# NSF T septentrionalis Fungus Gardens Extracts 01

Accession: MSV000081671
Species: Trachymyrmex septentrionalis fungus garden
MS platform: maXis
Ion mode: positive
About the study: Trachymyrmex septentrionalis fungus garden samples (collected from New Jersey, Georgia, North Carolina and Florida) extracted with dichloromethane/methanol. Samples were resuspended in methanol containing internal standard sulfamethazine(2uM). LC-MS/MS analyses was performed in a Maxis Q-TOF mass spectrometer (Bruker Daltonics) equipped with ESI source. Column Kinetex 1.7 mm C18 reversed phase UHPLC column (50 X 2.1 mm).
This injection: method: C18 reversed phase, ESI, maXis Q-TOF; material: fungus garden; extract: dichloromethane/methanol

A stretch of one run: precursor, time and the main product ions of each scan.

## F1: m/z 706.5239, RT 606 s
[706.524,1000]
[594.400,659]
[482.280,276]
[595.406,217]
[550.412,146]
[326.156,91]
[704.980,76]
[288.128,68]
[597.406,68]
[352.144,65]
[370.150,65]
[704.524,62]
[367.354,59]
[483.280,57]
[702.757,56]
[280.184,52]
[403.144,52]
[548.392,52]
[358.073,51]
[418.251,51]
[563.488,50]
[436.268,50]
[354.157,47]
[495.259,46]
[577.382,45]
[438.278,43]
[445.181,42]
[264.263,41]
[346.272,41]
[618.448,41]
[240.067,40]
[480.286,40]
[594.258,40]
[464.259,38]
[530.388,38]
[691.479,38]

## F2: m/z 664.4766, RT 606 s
[664.479,1000]
[257.227,844]
[552.352,647]
[303.231,481]
[662.492,355]
[553.357,285]
[193.121,211]
[285.215,169]
[492.329,132]
[380.203,125]
[201.164,111]
[548.393,109]
[260.127,103]
[324.150,100]
[258.230,94]
[440.232,93]
[334.201,92]
[278.138,87]
[550.365,84]
[207.139,76]
[302.144,74]
[661.514,71]
[622.485,70]
[316.189,69]
[557.435,68]
[503.383,67]
[390.264,66]
[187.143,65]
[304.243,62]
[367.352,59]
[662.571,58]
[377.321,56]
[441.237,56]
[276.206,56]
[252.186,54]
[216.141,53]

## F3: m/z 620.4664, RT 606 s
[257.226,1000]
[303.231,604]
[258.228,308]
[193.124,232]
[304.232,197]
[285.223,186]
[247.167,80]
[201.171,49]
[194.131,47]
[180.110,45]

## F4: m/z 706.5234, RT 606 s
[706.523,1000]
[594.399,560]
[595.401,219]
[482.270,204]
[703.507,161]
[184.076,95]
[464.262,77]
[550.392,74]
[483.276,73]
[436.274,68]
[357.062,61]
[418.254,61]
[260.132,60]
[363.350,58]
[352.132,58]
[704.695,55]
[355.071,54]
[551.435,53]
[306.134,50]
[359.040,46]
[314.217,45]
[300.074,45]
[313.219,44]
[413.336,44]
[311.195,44]
[666.628,43]
[493.381,43]
[679.449,43]
[691.479,43]
[301.217,42]
[299.057,42]
[548.402,42]
[559.380,42]
[609.406,42]
[383.375,41]
[632.485,41]

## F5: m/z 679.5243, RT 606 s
[391.258,1000]
[279.135,438]
[335.197,379]
[595.462,323]
[409.271,301]
[465.332,278]
[392.266,233]
[521.401,223]
[679.524,223]
[483.342,219]
[233.120,195]
[353.205,172]
[552.335,111]
[466.333,111]
[596.470,111]
[178.088,106]
[177.086,99]
[363.269,96]
[307.204,92]
[280.139,84]
[297.275,83]
[437.344,83]
[337.232,82]
[234.111,79]
[354.221,75]
[567.395,75]
[410.272,73]
[225.129,70]
[607.387,69]
[325.214,68]
[310.195,67]
[495.260,67]
[522.392,67]
[467.338,61]
[484.367,59]
[595.624,59]

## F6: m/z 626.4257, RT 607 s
[626.424,1000]
[239.057,374]
[327.162,120]
[221.044,108]
[299.060,105]
[193.046,99]
[323.295,87]
[280.164,70]
[295.119,62]
[355.061,62]
[195.063,61]
[624.375,61]
[281.190,60]
[357.222,55]
[368.360,52]
[378.227,52]
[223.051,51]
[189.086,50]
[511.253,49]
[473.220,48]
[333.201,47]
[328.222,45]
[240.065,45]
[467.344,44]
[624.450,44]
[249.107,44]
[265.102,43]
[277.116,43]
[286.002,43]
[623.495,43]
[344.223,42]
[225.041,41]
[432.380,41]
[341.281,40]
[259.171,40]
[511.174,40]

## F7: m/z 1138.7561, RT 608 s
[729.290,1000]
[731.412,692]
[675.351,577]
[785.351,552]
[619.289,459]
[563.227,402]
[786.358,399]
[841.418,375]
[787.475,333]
[732.419,320]
[730.296,297]
[620.295,258]
[842.421,189]
[843.546,184]
[676.353,176]
[1138.768,164]
[897.478,151]
[788.483,147]
[731.302,114]
[564.234,112]
[898.480,108]
[787.357,94]
[733.417,84]
[565.241,66]
[935.544,54]
[637.305,52]
[844.539,50]
[527.300,48]
[843.431,47]
[879.458,45]
[639.287,41]

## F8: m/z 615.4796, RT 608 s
[177.087,1000]
[193.119,841]
[337.235,489]
[309.206,220]
[469.348,167]
[195.064,130]
[223.058,104]
[178.090,100]
[237.144,92]
[426.199,87]
[470.350,87]
[338.241,76]
[194.121,71]
[266.178,57]
[310.208,56]
[265.177,49]
[242.081,48]
[265.195,46]
[195.114,46]
[205.119,46]
[497.384,43]
[612.398,43]
[207.147,41]

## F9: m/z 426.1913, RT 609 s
[426.196,1000]
[424.323,830]
[356.116,825]
[314.063,374]
[357.121,299]
[203.142,297]
[370.129,297]
[247.171,206]
[359.111,206]
[300.064,204]
[313.200,204]
[254.095,189]
[165.094,185]
[207.986,181]
[217.121,181]
[358.111,181]
[201.126,162]
[187.109,146]
[331.104,137]
[345.160,135]
[204.112,127]
[301.988,121]
[330.337,121]
[213.964,119]
[257.222,116]
[239.180,104]
[423.265,104]
[275.198,100]
[193.107,81]
[342.139,58]
[356.023,54]

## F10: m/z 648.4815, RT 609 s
[646.254,1000]
[378.227,509]
[286.143,340]
[406.221,209]
[304.155,142]
[190.120,128]
[287.148,121]
[379.228,114]
[350.166,84]
[188.107,82]
[276.158,77]
[303.230,77]
[245.119,74]
[490.352,69]
[322.160,65]
[193.119,64]
[217.123,60]
[258.223,60]
[332.220,59]
[434.289,54]
[226.121,47]
[305.241,44]
[360.217,43]
[648.484,43]
[407.222,42]
[536.375,41]

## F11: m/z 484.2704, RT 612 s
[316.082,1000]
[484.268,957]
[191.143,558]
[428.208,457]
[260.018,202]
[317.084,114]
[192.141,111]
[482.473,79]
[429.206,77]
[191.216,73]
[424.854,57]
[430.195,53]
[314.803,48]
[220.206,47]
[261.222,46]
[193.151,45]
[206.160,44]
[376.326,43]
[401.264,43]

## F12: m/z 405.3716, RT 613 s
[405.375,1000]
[223.167,332]
[195.141,204]
[181.122,188]
[279.234,186]
[353.117,152]
[180.109,133]
[265.215,133]
[335.318,131]
[307.267,129]
[229.028,123]
[324.339,122]
[321.277,118]
[317.277,116]
[253.073,115]
[195.211,114]
[369.352,114]
[285.265,111]
[266.219,96]
[322.284,89]
[209.155,88]
[348.362,81]
[363.323,81]
[194.106,75]
[387.356,73]
[237.180,71]
[388.376,68]
[228.023,66]
[251.203,66]
[193.159,63]
[349.307,52]
[173.128,49]
[239.054,47]
